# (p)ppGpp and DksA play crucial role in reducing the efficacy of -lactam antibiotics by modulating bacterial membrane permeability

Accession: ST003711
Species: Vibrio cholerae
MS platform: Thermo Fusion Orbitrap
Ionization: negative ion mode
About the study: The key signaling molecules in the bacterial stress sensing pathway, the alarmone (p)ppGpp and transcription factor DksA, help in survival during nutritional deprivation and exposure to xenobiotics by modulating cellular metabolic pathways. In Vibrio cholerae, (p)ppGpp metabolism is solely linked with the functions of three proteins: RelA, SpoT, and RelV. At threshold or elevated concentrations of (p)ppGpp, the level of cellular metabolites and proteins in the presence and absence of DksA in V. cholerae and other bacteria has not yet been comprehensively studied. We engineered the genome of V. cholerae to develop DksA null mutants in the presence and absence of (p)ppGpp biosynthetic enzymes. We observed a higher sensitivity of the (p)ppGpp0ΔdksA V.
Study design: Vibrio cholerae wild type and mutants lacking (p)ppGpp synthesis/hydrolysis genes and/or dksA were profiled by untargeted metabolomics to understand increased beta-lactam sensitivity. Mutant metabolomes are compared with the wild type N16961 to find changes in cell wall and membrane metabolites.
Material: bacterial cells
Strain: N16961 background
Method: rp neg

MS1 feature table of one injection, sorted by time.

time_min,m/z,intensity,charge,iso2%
1.76,393.9466,7.4e3,-,-
1.76,194.9882,7.0e3,-,-
1.76,488.8289,6.1e3,-,-
1.76,304.9866,5.9e3,-,-
1.76,327.8593,5.5e3,-,-
1.76,223.9016,5.0e3,-,-
1.76,244.8847,4.9e3,-,-
1.76,396.8814,4.7e3,-,-
1.76,177.0404,4.6e3,-,-
1.76,307.8959,4.6e3,-,-
1.76,370.9310,4.3e3,-,-
1.76,286.9802,3.4e3,-,-
1.76,247.8849,3.2e3,-,-
1.79,179.9362,2.3e4,-,-
1.79,196.0227,2.2e4,-,-
1.79,236.9266,1.3e4,-,-
1.79,231.8714,1.1e4,-,-
1.79,146.9313,4.6e3,-,-
1.79,165.9291,4.0e3,-,-
1.79,231.9436,3.6e3,-,-
1.79,112.0232,2.9e3,-,-
1.82,243.0988,2.8e4,-,-
1.82,163.9413,2.1e4,-,-
1.82,150.9827,1.5e4,-,-
1.85,288.1203,1.5e4,-,-
1.85,160.0614,1.5e4,-,-
1.85,231.0987,7.0e3,-,-
1.85,223.9630,5.7e3,-,-
1.85,324.8810,5.2e3,-,-
1.88,214.9285,1.0e4,-,-
1.88,287.8712,1.0e4,-,-
1.88,301.9374,9.9e3,-,-
1.88,276.9784,6.4e3,-,-
1.88,376.8537,5.9e3,-,-
1.88,218.8764,5.2e3,-,-
1.88,367.9066,4.9e3,-,-
1.88,377.8963,4.2e3,-,-
1.88,124.0402,4.1e3,-,-
1.88,327.9205,3.8e3,-,-
1.91,172.9622,2.8e4,-,-
1.91,275.8453,2.7e4,-,-
1.91,277.9368,2.2e4,-,-
1.91,277.8423,2.1e4,-,-
1.91,161.0091,1.9e4,-,-
1.91,250.9787,1.9e4,-,-
1.91,252.9968,1.8e4,-,-
1.91,296.9149,1.7e4,-,-
1.91,327.9138,1.6e4,-,-
1.91,335.8567,1.4e4,-,-
1.91,231.0148,1.4e4,-,-
1.91,216.8804,1.4e4,-,-
1.91,244.9617,1.3e4,-,-
1.91,90.9930,1.3e4,-,-
1.91,272.9606,1.1e4,-,-
1.91,248.9833,1.1e4,-,-
1.91,337.8537,1.0e4,-,-
1.91,355.9142,9.8e3,-,-
1.91,174.9593,8.4e3,-,-
1.91,395.9013,8.2e3,-,-
1.91,260.9340,7.6e3,-,-
1.91,133.0505,7.2e3,-,-
1.91,262.9346,7.1e3,-,-
1.91,325.9012,7.0e3,-,-
1.91,267.8954,6.9e3,-,-
1.91,297.9005,6.3e3,-,-
1.91,340.9480,6.0e3,-,-
1.91,373.9192,4.6e3,-,-
1.91,345.8854,4.4e3,-,-
1.91,282.9160,4.0e3,-,-
1.91,209.0043,3.1e3,-,-
1.91,150.9343,2.7e3,-,-
1.94,91.0144,1.4e4,-,-
1.94,90.9953,7.0e3,-,-
1.94,312.9492,4.9e3,-,-
1.94,159.8867,4.8e3,-,-
1.94,254.9214,3.8e3,-,-
1.94,405.8979,3.1e3,-,-
1.94,326.8468,2.7e3,-,-
1.97,245.8949,2.0e4,-,-
1.97,292.9090,9.4e3,-,-
1.97,124.8910,3.4e3,-,-
2.00,307.8907,1.5e4,-,-
2.00,213.8732,5.7e3,-,-
2.00,159.0298,5.5e3,-,-
2.00,149.0242,4.5e3,-,-
2.00,232.9445,4.3e3,-,-
2.00,511.7923,3.2e3,-,-
2.00,169.0869,2.9e3,-,-
2.03,420.8413,1.6e4,-,-
2.03,137.0355,1.2e4,-,-
2.03,232.9319,1.2e4,-,-
2.03,195.9679,9.7e3,-,-
2.03,323.9004,9.0e3,-,-
2.03,184.9159,8.2e3,-,-
2.03,396.8913,6.9e3,-,-
2.03,297.8273,4.4e3,-,-
2.03,392.8685,4.3e3,-,-
2.03,170.9441,3.7e3,-,-
2.03,128.8779,3.4e3,-,-
2.03,365.8492,3.2e3,-,-
2.03,174.8871,2.7e3,-,-
2.06,188.0564,1.7e4,-,-
2.06,424.8182,1.1e4,-,-
2.06,416.8468,7.9e3,-,-
2.06,91.2348,6.4e3,-,-
2.06,163.9287,6.3e3,-,-
2.06,370.8864,4.8e3,-,-
2.06,291.8746,4.2e3,-,-
2.06,213.8831,3.9e3,-,-
2.06,278.8534,3.6e3,-,-
2.06,156.8947,3.4e3,-,-
2.09,150.9828,1.7e4,-,-
2.09,314.0050,1.1e4,-,-
2.09,215.1038,6.8e3,-,-
2.09,100.0038,5.2e3,-,-
2.09,343.9063,4.6e3,-,-
2.09,141.0556,3.9e3,-,-
2.09,327.8772,3.2e3,-,-
2.12,167.8366,6.9e3,-,-
2.12,171.1026,5.2e3,-,-
2.12,398.0484,5.0e3,-,-
2.12,291.8838,4.7e3,-,-
2.12,373.2095,4.7e3,-,-
2.12,102.0276,2.6e3,-,-
2.15,241.8991,1.5e4,-,-
2.15,201.8021,7.2e3,-,-
2.15,106.9435,3.7e3,-,-
2.15,334.8804,3.6e3,-,-
2.15,269.9066,3.0e3,-,-
2.18,243.8813,3.2e4,-,-
2.18,216.9442,2.7e4,-,-
2.18,311.9243,2.4e4,-,-
2.18,329.9294,2.3e4,-,-
2.18,216.8771,1.9e4,-,-
2.18,233.9469,1.8e4,-,-
2.18,204.9934,1.6e4,-,-
2.18,279.0099,1.6e4,-,-
2.18,200.9717,1.6e4,-,-
2.18,223.9790,1.5e4,-,-
2.18,278.9322,1.4e4,-,-
2.18,218.9446,1.3e4,-,-
2.18,236.9688,1.3e4,-,-
2.18,301.8955,1.2e4,-,-
2.18,282.9710,1.1e4,-,-
2.18,257.9474,1.1e4,-,-
2.18,184.9942,1.0e4,-,-
2.18,258.8193,7.7e3,-,-
2.18,284.8383,7.3e3,-,-
2.18,212.8847,5.4e3,-,-
2.18,258.9513,4.9e3,-,-
2.18,342.9637,4.5e3,-,-
2.18,82.0660,2.9e3,-,-
2.21,232.9884,2.0e4,-,-
2.21,274.9764,1.7e4,-,-
2.21,251.9130,1.7e4,-,-
2.21,268.9594,9.8e3,-,-
2.21,226.0156,9.8e3,-,-
2.21,176.9750,9.3e3,-,-
2.21,397.9170,7.9e3,-,-
2.21,236.9783,7.4e3,-,-
2.21,126.0559,7.2e3,-,-
2.21,196.9598,7.1e3,-,-
2.21,256.8220,6.7e3,-,-
2.21,256.9372,6.2e3,-,-
2.21,378.8696,5.8e3,-,-
2.21,197.8522,5.2e3,-,-
2.21,265.9189,5.0e3,-,-
2.21,352.9192,4.3e3,-,-
2.21,155.8655,4.0e3,-,-
2.24,90.9932,1.7e4,-,-
2.24,151.0260,8.9e3,-,-
2.24,141.8680,8.9e3,-,-
2.24,325.0891,7.0e3,-,-
2.24,554.1236,5.6e3,-,-
2.24,90.7736,5.2e3,-,-
2.24,190.8883,4.4e3,-,-
2.24,144.0301,4.0e3,-,-
2.24,336.8907,3.0e3,-,-
2.27,308.0990,8.8e3,-,-
2.27,169.8336,6.6e3,-,-
2.27,194.8556,5.8e3,-,-
2.27,237.9079,5.4e3,-,-
2.27,193.0354,4.6e3,-,-
2.27,377.8440,4.1e3,-,-
2.29,342.0962,1.1e4,-,-
2.29,388.8914,6.8e3,-,-
2.29,350.8584,5.3e3,-,-
2.29,391.8879,4.9e3,-,-
2.29,266.8509,4.3e3,-,-
2.29,389.0791,4.0e3,-,-
2.29,164.0352,3.7e3,-,-
2.29,257.9188,3.5e3,-,-
2.29,342.8251,3.4e3,-,-
2.29,124.8944,3.3e3,-,-
2.29,410.8128,3.0e3,-,-
2.29,209.9268,3.0e3,-,-
2.32,335.8911,2.0e4,-,-
2.32,143.9353,1.4e4,-,-
2.32,88.9879,1.4e4,-,-
2.32,173.9261,1.3e4,-,-
